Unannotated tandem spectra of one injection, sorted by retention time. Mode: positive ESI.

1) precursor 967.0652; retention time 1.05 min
**s (over 50%)** 922.0092
**m (10 to 50%)** 159.0249, 281.0473, 686.5109, 923.0067
**w (up to 10%)** 173.0796, 211.0591, 220.0328, 252.1235, 265.0687, 321.0580, 333.2786, 394.9439, 468.7179, 483.2195, 494.2097, 517.0128, 570.9003, 597.0350, 599.8165, 614.8209, 614.9244, 626.7767, 632.7878, 670.5991, 690.9398, 769.8829, 799.0216, 834.2500, 835.1918, 838.8380, 890.8594, 921.1395, 922.0923, 923.0892, 924.0218

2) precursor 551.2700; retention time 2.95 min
**s (over 50%)** 286.1414, 383.1921
**m (10 to 50%)** 86.1006, 116.0676, 155.0795, 172.1107, 183.0832, 195.1162, 196.0920, 201.1204, 221.0719, 251.1317, 265.2435, 268.1298, 268.1638, 269.1361, 269.1720, 282.1229, 297.1131, 300.1187, 321.1186, 325.1480, 353.2413, 367.1465, 384.1938, 391.8372, 408.6985, 438.2448, 440.2149, 448.8188, 465.2452, 467.1011, 468.2317, 498.2437, 525.7045, 551.2692

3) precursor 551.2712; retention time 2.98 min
**s (over 50%)** 286.1390, 383.1954
**m (10 to 50%)** 84.0416, 86.0950, 116.0684, 155.0891, 171.0782, 268.1261, 282.1177, 287.1451, 301.1113, 317.6777, 323.1521, 326.1500, 331.6620, 352.2146, 353.2168, 383.2306, 384.1996, 388.9778, 394.7050, 401.2062, 408.7077, 440.2188, 442.2213, 451.2331, 452.1795, 455.6754, 465.2283, 467.1999, 510.2208, 512.9484, 534.3537, 535.2823, 549.2800, 549.3266

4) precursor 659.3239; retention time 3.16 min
**s (over 50%)** 231.0987, 659.3224
**m (10 to 50%)** 86.0982, 131.1207, 136.0640, 167.0757, 199.1788, 213.1318, 217.1173, 227.1723, 229.1128, 232.1050, 285.7958, 288.1559, 296.1885, 298.1424, 310.1358, 313.1959, 316.1519, 326.1786, 344.1809, 346.1996, 355.1116, 383.2263, 401.2393, 401.6960, 402.2393, 410.2831, 424.2630, 457.2508, 505.1758, 540.9446, 574.2105, 597.7490, 615.9794, 656.3597

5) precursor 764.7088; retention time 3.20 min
**s (over 50%)** 155.0801, 254.1543, 311.1679, 764.7173
**m (10 to 50%)** 116.0702, 127.0488, 127.0848, 217.1144, 249.1496, 286.1356, 287.1476, 307.0908, 312.1766, 314.1747, 381.0522, 383.1923, 383.2750, 384.1923, 410.9116, 431.9831, 440.2151, 467.2484, 532.5906, 547.9204, 552.2924, 570.9572, 608.2927, 608.6346, 625.0062, 632.2877, 659.9908, 680.7053, 683.7947, 726.0128, 737.8634, 758.7215

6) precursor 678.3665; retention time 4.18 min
**s (over 50%)** 371.1905
**m (10 to 50%)** 122.0552, 178.0868, 190.0461, 194.0791, 199.1793, 227.1724, 242.1059, 251.0988, 252.1331, 259.0929, 261.0966, 274.1406, 275.1799, 298.9560, 300.1498, 332.9449, 383.1895, 409.8849, 417.1405, 431.2028, 435.8839, 464.2872, 470.2340, 484.0327, 488.2269, 499.7979, 539.8636, 558.3271, 578.2525, 582.3131, 588.8357, 627.3432, 628.3405, 636.1176, 644.3007

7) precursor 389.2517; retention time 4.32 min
**s (over 50%)** 389.2511
**m (10 to 50%)** 95.0853, 108.0776, 121.0252, 149.0232, 167.0887, 174.0622, 262.9854, 265.2144, 295.1975
**w (up to 10%)** 136.0720, 137.0081, 159.0902, 185.0859, 188.0754, 196.9559, 199.0874, 200.0619, 216.0526, 217.1057, 217.9560, 244.9163, 258.9170, 263.2079, 271.0833, 277.2347, 283.1775, 298.1419, 303.1153, 320.1967, 331.1700, 343.1504, 345.2398, 347.0556, 361.2968, 387.1688

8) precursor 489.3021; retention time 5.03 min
**s (over 50%)** 489.3052
**m (10 to 50%)** 104.1015, 107.0837, 161.0543, 173.0953, 183.1331, 211.1255, 216.0613, 216.1870, 244.1715, 250.9444, 261.1029, 265.1884, 280.1749, 289.2982, 290.8657, 291.2794, 298.1453, 301.1562, 323.1879, 323.2236, 326.9977, 327.2098, 343.1818, 352.3153, 384.1511, 404.6657, 412.2934, 413.2623, 414.2664, 424.2386, 432.2972, 470.2901, 471.2863, 487.1453, 487.2522

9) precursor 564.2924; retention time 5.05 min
**s (over 50%)** 412.2832
**m (10 to 50%)** 95.0832, 136.0718, 141.0227, 157.1029, 211.1523, 225.1543, 227.1452, 227.1792, 250.1607, 252.1611, 309.2086, 318.0728, 319.2354, 337.2490, 413.2880, 414.2949, 430.2935, 432.2927, 466.3181, 486.2124, 488.3150, 492.2094, 504.2615, 522.2822
**w (up to 10%)** 120.0037, 174.8702, 304.1923, 320.2426, 350.1729, 387.2309, 449.6526, 482.3323, 493.3920, 505.2628, 507.2283

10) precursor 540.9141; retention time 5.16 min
**s (over 50%)** 352.9479, 354.9471, 379.0325, 381.0303, 540.9151
**m (10 to 50%)** 121.0273, 152.9997, 200.9534, 210.0670, 353.9539, 355.9463, 380.0392, 382.0307, 538.9144
**w (up to 10%)** 96.9200, 104.1035, 121.0470, 181.0651, 202.9499, 211.0691, 212.1782, 215.1565, 230.8513, 274.0411, 299.1083, 311.2221, 343.0971, 359.2592, 381.0863, 381.9343, 442.9249, 444.9281, 457.9380, 459.9482, 461.9455, 511.2975

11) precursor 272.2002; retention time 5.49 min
**s (over 50%)** 159.0656
**m (10 to 50%)** 160.0697, 168.0777, 172.0742, 173.0799, 184.0758, 185.0804, 186.0894, 272.1999
**w (up to 10%)** 79.0552, 90.0423, 105.0325, 108.1313, 117.0541, 121.0602, 123.0786, 130.0630, 133.0627, 136.9406, 144.0464, 146.0646, 148.0874, 158.0590, 158.9548, 161.0737, 161.9487, 162.0549, 172.1041, 183.1035, 198.0882, 199.0951, 213.0507, 214.0849, 226.1190, 230.1422, 270.1858

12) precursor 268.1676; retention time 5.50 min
**s (over 50%)** 159.0661, 184.0741, 210.0903
**m (10 to 50%)** 107.0817, 108.0631, 109.0988, 115.0199, 119.0433, 128.0622, 130.0627, 141.9948, 145.0510, 147.1140, 149.0928, 158.9673, 160.0747, 162.0676, 167.0347, 168.0805, 170.9158, 170.9418, 172.0747, 181.0730, 184.0084, 184.1136, 186.0920, 194.0874, 196.0810, 197.0759, 198.0897, 199.0762, 205.1008, 211.0977, 212.1203, 229.1030, 250.1673

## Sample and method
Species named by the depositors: Pseudomonas aeruginosa group
Instrument: maXis
Material: sputum culture in artificial CF medium
Setting: pH 7.5
Health: cystic fibrosis
Data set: WinCF pH Experiments
Keywords: cystic fibrosis
Repository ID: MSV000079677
